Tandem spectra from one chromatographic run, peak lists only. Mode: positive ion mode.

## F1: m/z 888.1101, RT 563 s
peak	m/z	rel_int
1	99.0812	55
2	101.0949	55
3	117.0903	111
4	158.9671	68
5	215.1432	67
6	226.9503	141
7	447.3124	57
8	505.3380	66
9	556.7770	51
10	621.4214	72
11	679.4753	77
12	737.4981	67
13	795.5499	91
14	841.9207	51
15	864.1088	55
16	864.5869	121
17	865.1099	117
18	884.1180	59
19	884.5588	50
20	885.6276	75
21	886.5891	124
22	888.1055	1000

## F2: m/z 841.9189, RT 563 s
peak	m/z	rel_int
1	87.0453	106
2	162.9950	63
3	173.0096	57
4	200.9510	84
5	226.9099	54
6	226.9535	471
7	229.1521	61
8	430.9118	130
9	566.8963	85
10	612.9121	114
11	634.8747	62
12	702.8691	57
13	764.8607	69
14	783.5349	59
15	783.8702	143
16	806.5589	136
17	821.0557	116
18	839.2349	114
19	839.5607	74
20	839.9388	121
21	840.2822	90
22	841.9183	1000

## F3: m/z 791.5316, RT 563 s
peak	m/z	rel_int
1	90.9763	88
2	158.9630	150
3	184.8868	171
4	216.9224	265
5	226.9533	261
6	352.9030	135
7	420.8907	103
8	467.8102	70
9	488.8830	107
10	498.8920	68
11	739.5311	63
12	754.3018	77
13	764.5206	103
14	764.8613	388
15	765.1982	396
16	765.5317	108
17	768.5238	110
18	769.0269	68
19	787.5402	100
20	788.5450	80
21	788.8918	65
22	791.5334	1000

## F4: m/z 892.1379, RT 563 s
peak	m/z	rel_int
1	115.0762	191
2	157.1052	176
3	157.1238	135
4	186.1279	108
5	215.1445	215
6	226.9513	209
7	273.1875	250
8	302.7164	157
9	331.2287	180
10	420.8843	139
11	447.2908	266
12	505.3403	179
13	563.3793	251
14	621.4170	199
15	679.4580	155
16	842.2399	115
17	866.1223	109
18	887.5946	209
19	888.0995	1000
20	888.5991	708
21	889.1125	215
22	889.6152	146

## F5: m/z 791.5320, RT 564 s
peak	m/z	rel_int
1	184.8862	46
2	216.9198	62
3	226.9498	175
4	341.2175	54
5	362.9195	67
6	420.8878	68
7	488.8622	56
8	756.9940	72
9	764.5284	157
10	764.8630	305
11	765.1353	51
12	765.1917	490
13	765.5264	55
14	765.8516	74
15	768.5314	112
16	769.0309	94
17	787.5245	47
18	788.0432	63
19	788.1903	55
20	789.0617	107
21	789.5609	102
22	791.5273	1000

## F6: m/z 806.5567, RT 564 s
peak	m/z	rel_int
1	157.1202	57
2	158.9658	115
3	200.9510	63
4	226.9504	499
5	268.9599	43
6	337.1039	51
7	383.0681	49
8	430.9174	203
9	439.1957	47
10	636.7511	53
11	710.4531	50
12	720.7240	43
13	727.4727	62
14	759.5893	47
15	764.1951	109
16	764.5202	67
17	776.3691	43
18	783.1929	117
19	784.8652	49
20	786.0496	84
21	804.5662	43
22	806.5626	1000

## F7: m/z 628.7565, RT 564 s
peak	m/z	rel_int
1	90.9779	376
2	117.0950	93
3	158.9638	135
4	226.9498	473
5	227.9507	82
6	284.8178	71
7	285.8264	73
8	294.9337	75
9	326.8847	71
10	380.2668	82
11	489.3246	71
12	489.7808	93
13	541.9393	80
14	554.0756	75
15	601.6967	100
16	609.4158	540
17	609.7484	578
18	610.0812	157
19	610.4934	100
20	620.5955	73
21	626.4210	199
22	628.7596	1000

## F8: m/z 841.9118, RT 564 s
peak	m/z	rel_int
1	158.9664	63
2	184.8874	86
3	226.9505	521
4	320.8595	64
5	362.9265	123
6	430.9189	114
7	702.7853	52
8	737.5020	56
9	764.1859	63
10	764.5068	51
11	770.8506	88
12	782.8828	53
13	806.5547	55
14	807.0739	90
15	807.5730	57
16	820.5437	71
17	821.5675	85
18	838.5411	67
19	839.3242	52
20	839.9390	129
21	840.2574	72
22	841.9146	1000

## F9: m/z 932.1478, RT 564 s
peak	m/z	rel_int
1	158.9678	56
2	184.8870	56
3	226.9514	461
4	352.9000	77
5	354.8914	64
6	362.9235	119
7	388.8535	56
8	430.9142	140
9	454.7954	69
10	901.5880	86
11	902.1022	103
12	902.4539	64
13	902.6221	790
14	903.0477	66
15	903.1256	1000
16	903.4724	69
17	903.6324	368
18	904.1247	99
19	929.1560	75
20	929.6580	126
21	930.6169	175
22	932.1481	953

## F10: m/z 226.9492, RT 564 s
peak	m/z	rel_int
1	83.0855	17
2	90.9519	10
3	90.9771	1000
4	108.9846	11
5	111.1184	11
6	128.1351	11
7	144.1017	40
8	157.1045	17
9	158.9638	251
10	205.0870	18
11	226.9525	52

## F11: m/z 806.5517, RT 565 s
peak	m/z	rel_int
1	82.9483	43
2	157.0994	52
3	158.9651	46
4	226.9481	356
5	253.1020	40
6	265.9608	51
7	295.0099	43
8	430.9138	85
9	430.9291	92
10	480.5638	43
11	498.9018	107
12	670.9581	40
13	764.1827	85
14	782.8505	73
15	782.9985	56
16	783.2028	47
17	802.5612	67
18	802.8801	94
19	803.2100	75
20	804.0668	43
21	804.5886	69
22	806.5510	1000

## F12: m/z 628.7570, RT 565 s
peak	m/z	rel_int
1	90.9772	256
2	158.9631	211
3	175.1152	46
4	185.8860	48
5	190.9657	64
6	200.9533	90
7	203.1227	46
8	226.9517	173
9	265.9660	49
10	285.8129	49
11	288.9392	53
12	429.2955	49
13	462.8374	54
14	496.3294	76
15	583.3967	62
16	609.4117	252
17	609.7487	155
18	610.0842	74
19	625.3751	48
20	625.6227	57
21	626.4026	59
22	628.7598	1000

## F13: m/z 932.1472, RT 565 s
peak	m/z	rel_int
1	158.9639	52
2	216.9196	109
3	226.9500	363
4	271.1482	57
5	298.9679	53
6	320.8675	90
7	352.8999	61
8	389.8784	52
9	420.8791	56
10	430.9162	57
11	488.8537	53
12	776.2910	62
13	844.0813	58
14	879.9028	56
15	901.6094	49
16	902.6235	495
17	903.1212	557
18	903.6179	252
19	904.1349	51
20	929.6459	99
21	930.6250	288
22	932.1448	1000

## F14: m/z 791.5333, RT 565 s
peak	m/z	rel_int
1	157.1201	83
2	184.8898	58
3	226.9483	85
4	252.8749	55
5	311.1962	57
6	352.8944	93
7	362.9336	53
8	498.8914	48
9	747.4861	51
10	756.4989	50
11	764.5172	78
12	764.8575	201
13	765.2112	177
14	765.5346	54
15	768.5305	56
16	769.0643	57
17	788.9061	44
18	789.0582	70
19	789.0823	63
20	789.1953	46
21	789.5566	104
22	791.5308	1000

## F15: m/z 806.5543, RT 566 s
peak	m/z	rel_int
1	158.9642	44
2	184.8835	36
3	226.9505	177
4	362.9235	44
5	401.9384	38
6	430.9062	42
7	498.8954	36
8	499.9028	31
9	628.0902	29
10	764.5263	76
11	764.8729	49
12	781.9924	29
13	782.8599	36
14	783.1790	29
15	783.5324	58
16	784.2244	29
17	785.5380	47
18	802.5592	31
19	803.2125	54
20	804.0685	33
21	804.5903	49
22	806.5535	1000

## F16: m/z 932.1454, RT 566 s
peak	m/z	rel_int
1	158.9615	76
2	184.8875	61
3	226.9506	284
4	362.9236	37
5	388.8511	46
6	430.8909	35
7	456.8471	32
8	563.3749	32
9	575.0024	32
10	642.9963	35
11	802.2247	39
12	901.4724	33
13	901.5927	97
14	902.0920	106
15	902.5512	37
16	902.6359	218
17	903.1238	277
18	903.6266	117
19	929.1663	42
20	929.6694	83
21	930.6159	186
22	932.1432	1000

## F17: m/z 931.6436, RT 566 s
peak	m/z	rel_int
1	90.9737	20
2	158.9640	73
3	216.9248	25
4	226.9501	136
5	320.8559	23
6	352.8040	32
7	352.8973	45
8	353.8020	24
9	430.9149	60
10	587.5377	25
11	624.8492	30
12	751.2405	24
13	843.5500	26
14	879.7061	23
15	901.5770	59
16	902.0905	44
17	902.6173	82
18	903.1332	101
19	903.6420	120
20	929.6965	22
21	929.7861	25
22	931.6458	1000

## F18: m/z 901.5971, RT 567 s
peak	m/z	rel_int
1	158.9604	30
2	216.9293	29
3	218.9162	29
4	226.9519	163
5	302.7064	26
6	362.9303	48
7	430.9091	44
8	566.8829	53
9	587.5532	28
10	795.5422	37
11	842.2389	25
12	872.5759	36
13	873.0704	29
14	873.5920	48
15	878.5987	145
16	879.0986	73
17	879.6090	45
18	880.6142	26
19	898.9021	29
20	899.1216	73
21	899.6202	106
22	901.5984	1000

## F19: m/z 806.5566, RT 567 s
peak	m/z	rel_int
1	158.9631	63
2	159.9678	32
3	200.9515	33
4	226.9490	135
5	310.2225	30
6	362.9250	41
7	430.9173	41
8	431.9259	27
9	472.9299	24
10	498.9056	28
11	621.4293	23
12	737.4893	38
13	759.5264	29
14	765.8783	30
15	782.8474	29
16	783.1972	41
17	783.5334	40
18	783.8778	56
19	785.5422	35
20	804.0581	37
21	804.5725	33
22	806.5583	1000

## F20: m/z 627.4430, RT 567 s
peak	m/z	rel_int
1	90.9786	319
2	117.0910	489
3	158.9603	505
4	216.9226	280
5	226.9505	1000
6	285.8166	291
7	340.3584	368
8	344.9047	231
9	352.9009	352
10	409.2564	264
11	429.2833	335
12	458.3076	242
13	545.3582	291
14	576.0672	258
15	605.0383	286
16	608.7326	269
17	621.4430	324
18	625.4131	511

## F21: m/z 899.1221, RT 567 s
peak	m/z	rel_int
1	87.0437	334
2	158.9657	129
3	184.8891	179
4	226.9497	600
5	337.1074	148
6	352.8957	141
7	430.9160	169
8	566.8877	151
9	823.5303	172
10	841.9421	177
11	842.6062	240
12	849.5656	151
13	850.0854	219
14	878.5945	1000
15	878.9579	115
16	879.0906	428
17	879.5896	412
18	880.1068	179
19	892.6607	118
20	895.0975	191
21	896.6151	195
22	899.1171	659

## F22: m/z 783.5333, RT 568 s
peak	m/z	rel_int
1	87.0428	92
2	157.1228	63
3	200.1214	88
4	226.9549	112
5	243.9462	124
6	362.9216	65
7	383.2608	76
8	481.3385	85
9	505.3396	65
10	764.1132	71
11	764.1986	477
12	764.5275	701
13	764.8680	246
14	765.2090	68
15	767.7938	71
16	779.4890	81
17	779.5763	76
18	781.2056	78
19	781.4863	92
20	781.5284	71
21	781.8795	73
22	783.5339	1000

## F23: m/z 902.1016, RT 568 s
peak	m/z	rel_int
1	87.0447	24
2	226.9505	78
3	362.9286	28
4	430.9169	37
5	566.8901	12
6	849.5807	16
7	850.0743	12
8	872.5790	14
9	873.0974	10
10	878.5961	59
11	879.0972	76
12	879.6078	31
13	880.0964	13
14	880.6033	12
15	898.9518	15
16	899.1208	65
17	899.2799	33
18	899.6268	87
19	899.9413	12
20	900.1364	48
21	900.2964	11
22	902.1003	1000

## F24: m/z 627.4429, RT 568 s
peak	m/z	rel_int
1	90.9765	295
2	158.9637	723
3	186.1257	211
4	215.1468	181
5	226.9485	1000
6	247.8229	242
7	286.8579	353
8	331.2071	260
9	380.7459	251
10	447.2944	238
11	488.7713	229
12	490.7899	291
13	527.0074	181
14	564.3845	211
15	570.8167	181
16	608.6435	194
17	624.1346	203
18	624.8338	220
19	625.4216	238
20	627.4450	392

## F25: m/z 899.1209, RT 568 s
peak	m/z	rel_int
1	87.0451	253
2	184.8892	201
3	198.0873	108
4	203.1287	214
5	226.9547	465
6	227.9674	131
7	352.7986	117
8	362.9287	201
9	533.3214	122
10	792.7488	113
11	841.5873	253
12	841.9188	208
13	849.5780	165
14	850.0814	167
15	878.5999	941
16	879.0931	889
17	879.6092	257
18	880.1036	262
19	881.3130	113
20	896.1108	165
21	896.5492	158
22	899.1292	1000

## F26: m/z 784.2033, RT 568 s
peak	m/z	rel_int
1	87.0427	179
2	177.1503	99
3	226.9528	248
4	243.9401	104
5	331.2265	153
6	364.2392	99
7	545.3625	101
8	720.2695	106
9	725.4758	116
10	750.1152	118
11	764.1967	670
12	764.5274	1000
13	764.8679	502
14	765.1992	248
15	765.5444	120
16	766.2103	101
17	768.1984	127
18	781.5443	250
19	781.9033	151
20	782.5581	106
21	782.6159	130
22	784.2005	665

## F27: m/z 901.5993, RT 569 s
peak	m/z	rel_int
1	87.0434	16
2	158.9628	15
3	216.9199	12
4	226.9505	25
5	362.9232	11
6	430.9150	15
7	498.8990	13
8	566.8904	13
9	841.9136	9
10	842.5875	9
11	849.5722	13
12	850.0795	16
13	878.5917	51
14	879.0964	70
15	879.5908	24
16	880.1023	15
17	898.9448	15
18	899.1214	84
19	899.2845	30
20	899.6213	131
21	899.9532	13
22	901.5999	1000

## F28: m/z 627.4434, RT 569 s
peak	m/z	rel_int
1	117.0912	217
2	158.9673	412
3	184.8906	198
4	186.1239	352
5	215.1452	201
6	218.9182	151
7	226.9502	1000
8	229.1507	192
9	233.1686	192
10	247.8280	261
11	248.1593	192
12	267.1774	343
13	313.1942	258
14	409.2581	154
15	447.2914	157
16	487.3144	223
17	525.3431	154
18	619.4056	198
19	621.4152	164
20	624.6189	176
21	627.4498	176

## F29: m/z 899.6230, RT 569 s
peak	m/z	rel_int
1	87.0051	114
2	87.0441	362
3	90.9764	114
4	158.9646	189
5	226.9514	432
6	352.8050	128
7	362.9247	133
8	587.5454	112
9	841.5743	137
10	841.9297	211
11	842.2455	114
12	850.5891	208
13	855.5674	122
14	878.5950	522
15	879.0972	1000
16	879.6052	600
17	880.1003	202
18	880.1547	120
19	881.6042	128
20	895.6198	192
21	896.1058	126
22	899.6250	772

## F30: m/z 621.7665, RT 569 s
peak	m/z	rel_int
1	81.0319	134
2	90.9793	99
3	117.0891	99
4	206.1388	140
5	216.9251	109
6	226.9477	105
7	227.8144	79
8	247.8255	140
9	267.1815	83
10	306.2091	125
11	309.8123	79
12	389.2484	134
13	409.2654	160
14	420.8662	75
15	467.3165	115
16	505.3378	79
17	568.2657	79
18	618.7506	583
19	619.0816	710
20	619.3640	1000
21	619.4079	737
22	619.7513	211

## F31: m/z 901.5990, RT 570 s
peak	m/z	rel_int
1	87.0441	29
2	158.9637	8
3	186.1220	8
4	226.9521	35
5	362.9277	10
6	430.9092	17
7	566.8964	10
8	841.9264	15
9	842.5904	14
10	849.5861	14
11	855.5983	11
12	878.5959	48
13	878.9247	8
14	879.1013	59
15	879.5942	28
16	880.1087	15
17	898.9469	11
18	899.1236	65
19	899.2769	19
20	899.5424	8
21	899.6223	65
22	901.5995	1000

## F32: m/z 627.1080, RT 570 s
peak	m/z	rel_int
1	90.9773	182
2	158.9615	211
3	186.1215	284
4	215.1467	170
5	216.9251	182
6	226.9497	1000
7	228.8183	240
8	244.1664	246
9	248.1657	355
10	371.2489	270
11	380.2490	176
12	389.2447	293
13	409.2683	179
14	420.8824	179
15	429.2774	182
16	448.2970	208
17	505.3363	176
18	563.3840	199
19	621.4106	258
20	622.4315	188
21	625.4161	238

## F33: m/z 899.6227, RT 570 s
peak	m/z	rel_int
1	87.0456	252
2	90.9771	79
3	216.9248	79
4	226.9232	75
5	226.9509	448
6	284.1597	97
7	430.9073	140
8	498.8936	94
9	841.5911	89
10	842.2437	118
11	842.5828	85
12	849.5663	173
13	850.0745	110
14	850.5776	75
15	878.5961	956
16	879.0989	1000
17	879.5984	422
18	880.1014	192
19	880.6055	179
20	881.3119	83
21	896.6392	82
22	899.6192	638

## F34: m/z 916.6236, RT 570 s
peak	m/z	rel_int
1	117.0871	53
2	175.1336	84
3	200.9507	72
4	215.1413	77
5	226.9517	64
6	227.9518	46
7	243.9402	72
8	244.1649	126
9	389.2571	52
10	430.9036	43
11	431.9509	50
12	621.4227	45
13	677.9741	100
14	737.5011	52
15	795.5532	55
16	893.6374	56
17	894.1191	51
18	894.6301	63
19	912.6472	45
20	914.1381	98
21	914.6537	65
22	916.6239	1000

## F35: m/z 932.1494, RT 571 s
peak	m/z	rel_int
1	117.0907	8
2	175.1333	6
3	226.9507	13
4	371.2390	9
5	561.3647	5
6	563.3742	6
7	679.4630	8
8	737.5079	8
9	795.5438	9
10	901.6003	43
11	902.0975	40
12	902.6055	21
13	903.1082	6
14	929.1672	40
15	929.6696	33
16	930.1707	28
17	930.6344	51
18	932.1484	1000

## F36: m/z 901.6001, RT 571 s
peak	m/z	rel_int
1	87.0423	24
2	226.9527	66
3	362.9289	9
4	430.9105	15
5	498.9003	10
6	587.5535	17
7	842.2601	15
8	849.5775	16
9	855.5983	17
10	856.0981	11
11	878.5972	87
12	879.0983	83
13	879.5909	41
14	880.0975	11
15	880.5992	13
16	898.3824	12
17	898.9512	10
18	899.1254	46
19	899.2820	15
20	899.6213	79
21	899.9553	10
22	901.5994	1000

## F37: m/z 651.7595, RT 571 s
peak	m/z	rel_int
1	184.8871	45
2	226.9485	135
3	336.9161	42
4	337.1037	885
5	338.1076	186
6	339.1035	72
7	379.9157	41
8	628.0985	46
9	628.2757	45
10	628.4273	49
11	628.7640	998
12	628.8226	147
13	629.0956	1000
14	629.1695	51
15	629.4282	579
16	629.7639	237
17	630.0980	64
18	637.6801	47
19	648.4382	164
20	648.7745	60
21	649.3908	64
22	649.4599	62

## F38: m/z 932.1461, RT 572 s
peak	m/z	rel_int
1	158.9641	9
2	226.9518	37
3	447.2916	8
4	563.3785	9
5	679.4615	9
6	737.5010	11
7	853.5969	6
8	901.5997	29
9	902.1121	26
10	902.6067	9
11	903.1079	5
12	923.1436	6
13	929.1674	28
14	929.6688	25
15	929.8381	7
16	930.1675	21
17	930.4789	5
18	930.6357	45
19	932.1475	1000

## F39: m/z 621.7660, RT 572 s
peak	m/z	rel_int
1	81.0316	121
2	117.0900	325
3	215.1414	116
4	226.9520	108
5	228.8204	123
6	233.1745	118
7	244.1700	145
8	247.8243	189
9	302.2041	175
10	389.2546	199
11	409.2667	158
12	429.2837	158
13	438.2851	200
14	445.2675	120
15	447.2957	189
16	505.3331	133
17	525.3531	135
18	603.4075	148
19	618.7424	1000
20	619.0791	807
21	619.4134	625
22	619.7540	214

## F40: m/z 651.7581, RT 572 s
peak	m/z	rel_int
1	226.9539	51
2	337.1033	687
3	338.1033	83
4	338.1369	34
5	379.0296	34
6	430.9172	36
7	623.8544	44
8	628.0802	73
9	628.7595	1000
10	628.9668	34
11	629.0972	862
12	629.4287	557
13	629.6696	45
14	629.7607	276
15	630.0879	68
16	636.6308	37
17	647.9543	52
18	648.0955	64
19	648.4528	71
20	648.7704	42
21	649.4261	60
22	649.6586	41

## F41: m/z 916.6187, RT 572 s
peak	m/z	rel_int
1	115.0742	45
2	117.0912	72
3	158.9643	41
4	175.1324	49
5	186.1228	98
6	216.9200	61
7	226.9488	111
8	247.9336	52
9	273.1889	106
10	331.2173	42
11	389.2472	42
12	430.9057	54
13	447.2914	51
14	505.3391	43
15	563.3781	53
16	737.5168	58
17	853.5786	57
18	893.6223	64
19	894.1162	66
20	914.1494	44
21	914.6543	45
22	916.6197	1000

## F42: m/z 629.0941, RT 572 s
peak	m/z	rel_int
1	81.0320	12
2	117.0885	7
3	186.1242	7
4	215.1405	8
5	226.9510	11
6	247.8315	6
7	248.1578	6
8	267.1758	10
9	273.1856	5
10	325.2186	5
11	447.2954	7
12	496.3268	5
13	505.3331	7
14	563.3789	6
15	621.4225	9
16	629.0943	1000

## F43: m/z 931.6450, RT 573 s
peak	m/z	rel_int
1	99.0868	6
2	158.9624	10
3	226.9514	22
4	389.2514	8
5	503.3138	5
6	505.3344	10
7	563.3700	7
8	621.4135	8
9	679.4543	9
10	795.5416	5
11	853.5858	7
12	901.5973	17
13	902.0939	9
14	902.6154	8
15	911.6276	7
16	929.1662	29
17	929.6729	35
18	931.6434	1000

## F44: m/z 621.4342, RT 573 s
peak	m/z	rel_int
1	81.0310	274
2	117.0889	181
3	186.1247	154
4	226.9482	176
5	233.1725	128
6	247.8292	230
7	267.1809	335
8	363.9179	116
9	389.2568	99
10	409.2668	176
11	438.2907	257
12	438.7925	123
13	447.2920	136
14	467.3122	275
15	496.3313	259
16	574.3904	116
17	617.9055	109
18	618.7466	1000
19	619.0772	899
20	619.3665	662
21	619.4167	648
22	619.7430	257

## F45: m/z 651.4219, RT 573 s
peak	m/z	rel_int
1	158.9627	62
2	226.9524	116
3	243.9389	38
4	283.1736	35
5	337.1040	776
6	338.1090	100
7	447.8848	49
8	624.6714	37
9	628.2642	35
10	628.7593	562
11	629.0928	1000
12	629.4284	672
13	629.7639	193
14	630.0929	111
15	630.4250	40
16	637.3862	36
17	647.7684	59
18	648.0973	83
19	648.4404	83
20	648.7767	53
21	649.4100	54
22	649.4521	84

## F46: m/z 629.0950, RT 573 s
peak	m/z	rel_int
1	90.9765	6
2	99.0794	8
3	101.0985	5
4	117.0928	9
5	158.9651	6
6	186.1229	13
7	215.1463	5
8	226.9520	18
9	247.8298	10
10	267.1772	11
11	305.8698	7
12	389.2520	11
13	505.3351	5
14	563.3737	6
15	621.4251	9
16	629.0955	1000

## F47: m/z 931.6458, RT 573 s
peak	m/z	rel_int
1	115.0770	6
2	226.9509	15
3	505.3400	6
4	563.3757	6
5	621.4138	11
6	677.4446	6
7	679.4576	8
8	737.5018	7
9	738.5057	5
10	796.5435	9
11	901.6020	10
12	902.0851	9
13	902.5933	7
14	911.6227	5
15	929.1714	27
16	929.6703	25
17	931.6449	1000

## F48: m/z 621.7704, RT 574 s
peak	m/z	rel_int
1	117.0904	250
2	157.1023	169
3	175.1321	220
4	215.1399	167
5	216.9206	167
6	267.1749	342
7	273.1891	321
8	351.2245	182
9	352.9038	173
10	380.2427	265
11	389.2610	297
12	409.7740	186
13	438.2945	214
14	447.2981	299
15	467.3107	295
16	496.3292	284
17	505.3345	190
18	618.7391	959
19	619.0779	1000
20	619.3636	808
21	619.4131	741
22	619.7497	325

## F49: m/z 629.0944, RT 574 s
peak	m/z	rel_int
1	117.0912	7
2	175.1303	6
3	186.1254	9
4	215.1406	6
5	226.9513	11
6	247.8289	13
7	267.1771	9
8	302.2055	5
9	305.8744	6
10	306.2059	6
11	325.2187	5
12	387.2339	5
13	438.7908	6
14	467.3059	7
15	505.3332	6
16	506.3353	8
17	563.3717	10
18	619.4019	5
19	621.4230	7
20	627.4331	6
21	629.0956	1000

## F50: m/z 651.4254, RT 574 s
peak	m/z	rel_int
1	158.9617	32
2	226.9498	67
3	243.9390	48
4	276.9481	36
5	337.1041	565
6	338.1015	63
7	339.1078	52
8	620.4133	40
9	628.6891	41
10	628.7599	696
11	629.0950	1000
12	629.4309	480
13	629.7636	276
14	630.1097	45
15	636.4238	40
16	647.8181	30
17	648.1094	77
18	648.3772	113
19	648.4318	253
20	648.7851	51
21	649.3626	34
22	649.4402	122

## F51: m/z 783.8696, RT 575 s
peak	m/z	rel_int
1	87.0430	50
2	117.0941	56
3	175.1311	37
4	226.9499	124
5	252.8753	45
6	305.8692	44
7	322.7341	34
8	337.1023	48
9	378.9113	32
10	467.3141	44
11	468.3237	41
12	764.1917	157
13	764.5407	143
14	764.8600	104
15	767.5614	34
16	780.5143	75
17	780.5624	36
18	781.2024	51
19	781.5325	62
20	781.8779	87
21	782.2827	41
22	783.8725	1000

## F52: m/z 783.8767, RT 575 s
peak	m/z	rel_int
1	81.0310	29
2	99.0798	28
3	200.1220	24
4	226.9513	80
5	369.9395	23
6	430.9107	34
7	438.7927	28
8	679.4576	23
9	763.0185	27
10	763.8428	20
11	764.1971	60
12	764.5347	67
13	764.8579	79
14	765.1850	37
15	765.2241	26
16	767.8569	31
17	780.5065	38
18	781.2064	55
19	781.5413	40
20	781.8708	80
21	782.2220	61
22	783.8746	1000

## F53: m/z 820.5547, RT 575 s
peak	m/z	rel_int
1	81.0332	51
2	158.9645	37
3	206.1520	38
4	226.9494	153
5	313.1988	65
6	320.8656	37
7	410.8521	35
8	447.9014	64
9	515.8848	42
10	763.8234	73
11	764.5330	82
12	764.8566	72
13	768.5336	41
14	787.0298	50
15	797.5521	108
16	798.0424	110
17	813.6805	39
18	816.5998	41
19	818.0979	45
20	818.1877	36
21	818.6005	73
22	820.5563	1000

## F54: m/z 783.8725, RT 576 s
peak	m/z	rel_int
1	99.0789	40
2	117.0896	35
3	124.0861	54
4	158.9612	37
5	200.1249	35
6	226.9545	115
7	233.1718	47
8	583.3816	48
9	712.9084	35
10	762.5153	44
11	763.0200	45
12	764.2084	55
13	764.5204	53
14	764.8604	104
15	768.5218	41
16	771.7816	41
17	781.2040	86
18	781.5454	100
19	781.8785	99
20	782.2236	117
21	782.2737	37
22	783.8758	1000

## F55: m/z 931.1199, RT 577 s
peak	m/z	rel_int
1	87.0436	32
2	200.9563	18
3	215.1417	24
4	226.9534	70
5	273.1877	19
6	320.8660	17
7	341.1912	22
8	563.3746	20
9	619.4043	18
10	621.4227	29
11	679.4687	20
12	737.5014	18
13	795.5532	19
14	853.5964	20
15	907.6328	56
16	908.1183	83
17	908.6241	50
18	909.1047	18
19	928.1440	54
20	928.6524	80
21	929.1644	211
22	931.1232	1000

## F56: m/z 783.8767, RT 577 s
peak	m/z	rel_int
1	83.1076	24
2	87.0453	24
3	158.9664	28
4	216.9174	23
5	226.9542	45
6	336.9567	24
7	447.2816	24
8	447.8953	23
9	496.3195	39
10	655.2637	23
11	679.4579	22
12	709.5150	28
13	717.6938	26
14	764.1754	36
15	764.5250	35
16	764.8640	68
17	780.5321	36
18	781.2107	51
19	781.5236	53
20	781.8967	54
21	782.2093	63
22	783.8775	1000

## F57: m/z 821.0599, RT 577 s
peak	m/z	rel_int
1	158.9610	44
2	226.9517	147
3	362.9304	35
4	389.2360	39
5	447.8987	33
6	498.9087	40
7	514.8707	37
8	764.5220	64
9	765.1964	53
10	768.5302	53
11	769.0328	35
12	783.5508	35
13	786.0316	57
14	786.5216	37
15	787.0151	50
16	797.5494	109
17	798.0642	86
18	798.5652	56
19	818.0569	35
20	818.5837	60
21	819.0770	64
22	821.0624	1000

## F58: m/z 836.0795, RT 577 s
peak	m/z	rel_int
1	117.0909	51
2	158.9615	105
3	186.1311	62
4	226.9507	625
5	233.1756	50
6	362.9256	223
7	430.9124	145
8	496.8400	78
9	498.8969	51
10	566.8903	60
11	583.8901	68
12	679.4590	86
13	757.5292	66
14	783.5139	52
15	783.8767	86
16	784.5366	50
17	813.2144	54
18	815.5638	53
19	833.0909	80
20	834.2111	58
21	834.5624	61
22	836.0775	1000

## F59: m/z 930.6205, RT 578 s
peak	m/z	rel_int
1	87.0454	39
2	226.9512	50
3	352.9023	15
4	362.9286	18
5	371.2452	14
6	430.9093	14
7	505.3377	14
8	621.4233	22
9	679.4729	15
10	737.4885	17
11	795.5400	21
12	901.5972	20
13	902.1111	15
14	907.5593	15
15	907.6132	82
16	908.1216	69
17	908.6329	27
18	909.1146	27
19	928.1398	136
20	928.6456	93
21	929.0234	14
22	930.6241	1000

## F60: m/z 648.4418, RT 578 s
peak	m/z	rel_int
1	107.9635	39
2	158.9650	42
3	226.9570	71
4	252.8756	52
5	320.8581	37
6	337.1059	605
7	338.1031	73
8	408.2760	47
9	448.2911	66
10	583.0552	35
11	624.0825	34
12	628.0753	55
13	628.4055	55
14	628.7554	329
15	629.0930	410
16	629.4268	227
17	629.7640	123
18	630.0975	53
19	646.3612	39
20	646.4291	115
21	646.9370	138
22	648.4445	1000

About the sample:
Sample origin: Homo sapiens
Acquired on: maXis
Preparation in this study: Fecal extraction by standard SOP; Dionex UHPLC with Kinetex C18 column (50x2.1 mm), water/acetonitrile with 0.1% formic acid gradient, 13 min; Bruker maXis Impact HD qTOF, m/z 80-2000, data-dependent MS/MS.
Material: feces
Title: Danone fermentation study
